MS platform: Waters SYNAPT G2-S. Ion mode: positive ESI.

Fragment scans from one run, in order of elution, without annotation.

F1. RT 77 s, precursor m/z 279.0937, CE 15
106.0635[3] 109.0293[5] 114.0542[3] 120.9677[7] 128.0623[8] 136.9286[4] 151.0839[3] 157.9814[4] 171.0359[6] 173.0514[28] 177.9273[4] 180.9888[3] 181.0441[4] 183.0324[4] 183.0376[3] 185.0413[3] 201.0472[100] 202.0510[14] 221.0181[5] 234.9854[3] 265.0067[4] 279.0939[34]

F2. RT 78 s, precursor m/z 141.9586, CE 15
113.0177[92] 115.0316[100]

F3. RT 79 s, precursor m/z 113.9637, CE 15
113.0444[100]

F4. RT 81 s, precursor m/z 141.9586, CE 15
102.0565[29] 113.0287[100] 115.0312[21] 126.0200[23] 128.0727[59]

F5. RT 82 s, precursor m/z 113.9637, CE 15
113.0528[100]

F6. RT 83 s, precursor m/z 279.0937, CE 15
109.0510[3] 133.0512[5] 136.0617[9] 150.0772[100] 151.0810[5] 171.0355[2] 173.0538[3] 201.0470[31] 202.0509[3] 246.9982[2] 279.0907[11] 279.0969[9]

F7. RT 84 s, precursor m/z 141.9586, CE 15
100.0224[74] 127.0298[100]

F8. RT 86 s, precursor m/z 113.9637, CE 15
113.0525[100]

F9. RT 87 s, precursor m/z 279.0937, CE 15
109.0501[4] 129.0697[2] 133.0506[7] 136.0605[3] 150.0773[100] 151.0810[3] 171.0356[5] 173.0518[9] 174.0538[3] 183.0353[4] 185.0433[3] 201.0470[55] 202.0501[5] 203.0551[2] 220.9213[2] 279.0929[28]

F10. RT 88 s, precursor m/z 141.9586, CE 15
100.0215[100]

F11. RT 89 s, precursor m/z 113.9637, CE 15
108.9107[100]

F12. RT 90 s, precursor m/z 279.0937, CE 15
106.9489[3] 114.0563[2] 123.0653[3] 128.0612[7] 133.0198[6] 133.0501[7] 135.9014[3] 148.0381[3] 150.0775[100] 151.0813[6] 152.9043[6] 155.0815[4] 171.0368[9] 173.0508[23] 183.0358[11] 201.0461[96] 202.0501[17] 203.0513[10] 206.0173[2] 231.8633[3] 232.1155[3] 279.0934[75]

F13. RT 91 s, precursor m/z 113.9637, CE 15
113.0354[100] 113.9614[27]

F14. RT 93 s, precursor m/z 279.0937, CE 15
113.9614[3] 119.0367[3] 128.0615[7] 135.0508[3] 140.9263[7] 150.0766[75] 151.0807[6] 152.0608[4] 162.0214[4] 171.0354[5] 173.0518[21] 177.9993[5] 183.0335[5] 200.9169[3] 201.0463[100] 202.0481[18] 202.9064[3] 203.0526[5] 228.9072[3] 256.8848[3] 265.0108[3] 279.0942[53]

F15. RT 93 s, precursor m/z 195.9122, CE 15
118.9215[91] 120.9542[10] 122.9404[12] 134.8935[21] 135.8997[13] 136.8938[38] 136.9295[68] 138.8869[12] 139.0506[12] 139.8917[11] 139.9934[8] 150.9802[33] 152.0336[12] 152.9025[16] 153.9095[17] 153.9808[11] 154.9046[100] 165.0655[16] 173.0024[18] 176.8542[19] 177.9172[26] 177.9357[9]

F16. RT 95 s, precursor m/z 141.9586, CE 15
100.0223[100] 108.1744[72]

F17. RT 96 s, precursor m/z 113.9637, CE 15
113.0334[100] 114.0350[4]

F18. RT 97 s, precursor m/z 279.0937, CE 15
109.0507[3] 133.0506[5] 150.0773[100] 151.0802[4] 201.0461[5] 279.0931[3]

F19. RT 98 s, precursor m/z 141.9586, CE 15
100.0203[100] 117.0582[49] 138.0205[27]

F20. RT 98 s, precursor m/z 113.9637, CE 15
113.0330[100]

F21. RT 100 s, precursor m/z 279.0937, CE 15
133.0506[6] 150.0773[100] 151.0806[5] 201.0464[14] 279.0934[8]

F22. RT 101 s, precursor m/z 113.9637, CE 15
113.0316[48] 113.0361[100]

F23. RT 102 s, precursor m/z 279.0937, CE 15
118.9002[4] 128.0621[7] 129.0706[5] 133.0490[4] 134.8939[11] 146.0340[8] 150.0768[100] 151.0817[8] 152.9030[5] 163.0613[16] 171.0334[4] 171.0377[5] 173.0525[9] 183.0357[4] 199.9200[11] 201.0461[68] 202.0489[11] 215.9353[4] 217.9306[18] 235.9391[10] 265.0071[3] 279.0929[39]

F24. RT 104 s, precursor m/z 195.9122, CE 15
105.0016[35] 106.9509[15] 107.0599[21] 107.9756[20] 118.9201[100] 123.0931[21] 134.8928[20] 136.8907[20] 136.8947[20] 136.9287[65] 137.9619[17] 138.8892[14] 151.0506[17] 151.0619[20] 152.9033[17] 153.9041[17] 154.9041[71] 154.9087[20] 156.8980[26] 161.9048[29] 178.9213[21] 179.9147[39]

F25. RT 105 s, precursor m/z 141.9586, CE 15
137.3811[100]

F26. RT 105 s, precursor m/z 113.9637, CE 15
113.0341[100]

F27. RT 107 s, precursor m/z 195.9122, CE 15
100.0473[34] 107.0620[21] 107.9764[40] 108.0798[22] 109.9700[38] 118.9210[100] 120.9547[29] 134.8942[61] 135.0228[17] 135.0443[25] 136.8925[65] 136.9298[41] 137.9632[26] 138.0592[16] 138.8895[73] 150.9836[39] 156.8979[19] 157.9879[40] 176.8524[16] 177.0558[27] 178.9912[30] 179.9160[26]

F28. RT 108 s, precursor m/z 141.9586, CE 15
106.3914[36] 114.9824[100] 122.9158[52] 139.7276[32]

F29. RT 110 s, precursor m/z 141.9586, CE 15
119.0494[100]

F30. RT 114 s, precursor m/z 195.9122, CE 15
103.1331[24] 106.0648[17] 107.0620[60] 118.9200[100] 129.9013[16] 133.0740[23] 134.8928[56] 135.0426[21] 136.9274[44] 136.9332[20] 137.9620[16] 138.8845[35] 138.8891[31] 140.9507[67] 141.0676[43] 150.0889[17] 153.0638[28] 154.9033[20] 155.9781[42] 156.8996[21] 158.9718[36] 176.8569[41]

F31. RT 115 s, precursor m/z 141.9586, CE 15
100.9315[41] 100.9570[27] 119.0508[80] 128.0102[100]

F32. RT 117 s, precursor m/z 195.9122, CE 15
107.0508[26] 118.9212[100] 123.0713[23] 127.9045[9] 134.8914[34] 134.9140[9] 136.8932[45] 136.8975[11] 136.9291[15] 136.9336[41] 138.8842[44] 138.8897[20] 138.9512[20] 140.0861[20] 140.8876[11] 140.9579[18] 141.1035[9] 152.9005[12] 154.9031[51] 156.9002[26] 174.9104[11] 177.0411[16]

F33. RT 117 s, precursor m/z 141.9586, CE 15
100.9548[100]

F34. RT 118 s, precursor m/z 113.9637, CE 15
102.9960[100]

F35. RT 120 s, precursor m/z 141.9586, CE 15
103.9553[24] 103.9911[100] 114.0458[66] 127.0424[58]

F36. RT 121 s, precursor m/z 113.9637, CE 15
113.0319[22] 113.0355[100] 113.9663[25]

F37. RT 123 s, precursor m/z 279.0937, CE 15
128.0598[3] 134.8924[5] 136.9296[2] 142.8905[2] 150.0761[2] 150.0803[3] 152.9042[4] 153.0702[2] 171.0361[5] 173.0513[9] 192.9741[3] 201.0468[100] 202.0495[11] 217.9300[9] 219.9813[2] 235.0600[2] 235.9375[6] 235.9983[3] 279.0938[68]

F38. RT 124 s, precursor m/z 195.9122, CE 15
107.9784[40] 110.9712[27] 110.9748[53] 118.9178[34] 118.9218[55] 126.0344[22] 134.0634[54] 134.8923[43] 135.8946[19] 136.8932[40] 136.8976[17] 136.9295[100] 138.9467[42] 139.9624[19] 140.9238[18] 140.9531[17] 151.8958[29] 154.9003[20] 163.9708[18] 163.9790[25] 169.0949[24] 176.9207[23]

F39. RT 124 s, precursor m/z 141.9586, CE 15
127.2275[100]

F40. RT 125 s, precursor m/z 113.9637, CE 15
113.0361[100]

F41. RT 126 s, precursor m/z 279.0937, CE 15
109.0294[2] 120.9539[2] 128.0619[5] 128.0695[3] 129.0701[2] 130.0742[2] 150.0799[6] 152.9017[3] 154.0770[4] 166.9552[2] 171.0357[6] 173.0509[14] 175.0493[2] 183.0379[2] 192.9256[2] 200.8193[2] 201.0461[100] 202.0483[7] 217.9323[3] 279.0935[59]

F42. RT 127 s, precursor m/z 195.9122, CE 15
110.9751[44] 111.9838[7] 118.9205[46] 121.0744[11] 122.0591[11] 126.0397[19] 132.9076[7] 136.8950[100] 136.9310[14] 136.9976[6] 138.9512[6] 138.9692[13] 139.8910[15] 150.9818[20] 152.9068[17] 154.9061[8] 166.0662[13] 167.0729[13] 167.0773[4] 170.9159[12]

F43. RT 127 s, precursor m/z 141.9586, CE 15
137.6432[57] 138.4883[58] 140.0631[100]

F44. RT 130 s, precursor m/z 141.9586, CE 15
100.9325[71] 100.9575[61] 113.0289[74] 128.0493[61] 132.0875[100]

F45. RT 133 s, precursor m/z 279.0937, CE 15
115.0383[2] 120.0775[2] 128.0615[7] 129.0674[5] 134.8953[3] 140.0571[3] 144.0271[2] 150.0764[8] 151.1001[3] 153.0698[4] 153.9085[2] 154.0777[6] 171.0348[4] 173.0513[10] 183.0345[4] 184.9627[2] 201.0461[100] 202.0497[3] 203.8742[2] 211.1066[2] 245.8818[2] 279.0931[46]

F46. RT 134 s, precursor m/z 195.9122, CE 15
107.0513[53] 118.9219[100] 118.9832[20] 120.9499[21] 122.9421[38] 123.0636[33] 125.0705[34] 134.8903[25] 135.8907[20] 136.0399[27] 136.0474[47] 136.8916[72] 136.9285[38] 138.9527[42] 142.9055[24] 150.9146[22] 152.0563[86] 152.1468[22] 154.9082[29] 177.9617[25] 178.8560[30] 182.0942[39]

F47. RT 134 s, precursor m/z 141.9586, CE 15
104.0087[91] 123.0279[72] 123.1465[47] 123.9877[50] 128.1182[100]

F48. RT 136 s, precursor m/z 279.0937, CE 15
108.0815[4] 118.9193[3] 128.0597[3] 128.0646[3] 134.8926[3] 150.0756[3] 152.9016[5] 153.0667[3] 160.0562[4] 171.0359[14] 173.0530[17] 174.0562[5] 177.9381[3] 180.9689[5] 183.0359[14] 201.0471[100] 202.0461[9] 202.0523[9] 217.9648[3] 217.9894[2] 235.9991[3] 279.0913[64]

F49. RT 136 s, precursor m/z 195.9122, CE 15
102.9261[42] 108.0525[67] 118.9213[100] 125.0667[70] 136.8926[28] 140.9614[58] 148.9078[77] 152.0704[39] 152.9039[56] 154.0502[26] 154.0764[84] 177.9556[40] 184.1129[33]

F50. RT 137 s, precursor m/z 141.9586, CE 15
123.0288[100]

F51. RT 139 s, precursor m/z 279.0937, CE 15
110.0716[3] 120.9517[2] 123.0027[3] 129.0667[3] 136.0774[4] 148.0598[2] 150.0749[3] 171.0336[4] 173.0504[13] 174.0560[2] 180.9682[4] 183.0368[4] 199.9408[2] 201.0468[100] 202.0499[11] 214.0621[2] 242.9252[4] 260.9357[4] 264.9419[2] 279.0933[48]

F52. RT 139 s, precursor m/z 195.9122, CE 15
107.0575[70] 108.0793[67] 114.9496[45] 118.9185[79] 120.9376[26] 120.9518[57] 134.8924[76] 135.0674[28] 136.8919[41] 136.9301[100] 138.0126[62] 138.0793[26] 142.8810[26] 151.0207[47] 153.0685[52] 153.9096[72] 154.0831[53] 158.0436[55] 177.9147[36] 182.0614[33] 184.9503[38]

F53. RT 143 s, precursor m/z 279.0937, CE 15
110.0701[3] 129.0713[3] 133.0217[2] 146.0943[2] 150.1532[2] 153.0688[3] 162.9730[3] 171.0345[7] 173.0460[2] 173.0519[6] 180.9673[2] 183.0340[12] 183.0403[3] 185.0470[2] 198.1142[2] 201.0460[100] 202.0499[14] 234.0582[3] 242.9269[6] 260.9313[2] 260.9384[2] 279.0934[71]

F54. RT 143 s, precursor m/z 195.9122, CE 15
117.0027[36] 118.9203[100] 120.9559[25] 122.9428[13] 132.9043[44] 134.0602[17] 134.8907[17] 134.8947[12] 136.8902[11] 136.9227[14] 136.9308[70] 138.0511[12] 138.8873[16] 138.9523[20] 139.9771[11] 152.9051[41] 152.9750[10] 154.9036[11] 154.9104[51] 179.9230[22]

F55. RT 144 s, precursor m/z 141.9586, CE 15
100.9557[96] 101.0377[100]

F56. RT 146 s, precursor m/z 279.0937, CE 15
128.0615[2] 129.0698[2] 134.0941[3] 134.8936[4] 136.9296[6] 142.0744[2] 150.0905[2] 153.0674[2] 154.0765[8] 170.0248[2] 171.0337[5] 173.0512[25] 174.0564[4] 180.9699[4] 183.0339[8] 184.0380[3] 201.0464[100] 202.0494[19] 203.0491[3] 209.8576[3] 242.9244[7] 279.0919[54]

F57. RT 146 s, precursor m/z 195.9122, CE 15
118.9201[100] 120.9248[9] 120.9531[9] 122.9693[9] 126.0520[9] 134.8879[13] 134.8922[18] 136.8933[52] 136.9305[62] 137.8919[18] 138.8883[18] 138.9506[21] 143.8601[8] 150.0567[9] 152.0740[21] 153.0638[8] 153.9063[25] 154.9113[10] 156.9592[13] 176.9250[13] 177.9207[10] 181.0698[14]

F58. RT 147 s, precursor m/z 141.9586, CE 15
104.0087[71] 106.0221[45] 128.0521[100] 128.0633[33]

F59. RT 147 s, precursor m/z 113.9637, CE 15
107.9749[83] 113.9617[100]

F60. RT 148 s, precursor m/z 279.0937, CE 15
118.9186[4] 123.0124[5] 134.8926[6] 136.9307[5] 152.9066[2] 167.9325[2] 170.0297[3] 171.0360[5] 173.0506[9] 174.0556[2] 183.0352[4] 201.0455[100] 202.0491[12] 242.9235[7] 260.9359[6] 279.0941[70]

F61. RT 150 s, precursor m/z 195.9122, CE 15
105.9559[13] 112.0068[11] 113.9521[13] 116.9500[5] 118.9207[100] 120.9253[13] 120.9519[18] 134.8928[15] 135.8925[8] 136.1113[6] 136.8908[11] 136.8947[14] 136.9289[29] 138.9511[63] 140.9263[6] 148.9049[9] 150.0460[8] 154.9059[16] 154.9415[6] 156.9734[9] 156.9804[5] 180.0656[6]

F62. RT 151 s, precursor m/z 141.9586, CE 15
100.9556[79] 101.0391[49] 104.0107[100] 104.0175[56] 126.9820[38] 128.0496[74]

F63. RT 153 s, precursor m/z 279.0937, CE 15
114.9719[2] 118.9202[4] 123.0135[4] 128.0627[7] 134.8918[5] 136.9295[7] 152.9030[10] 154.0755[2] 167.0015[2] 171.0359[5] 173.0514[10] 174.8771[2] 180.9681[4] 183.0368[4] 201.0462[100] 202.0511[15] 214.9281[2] 242.9256[5] 260.9343[8] 279.0946[49]
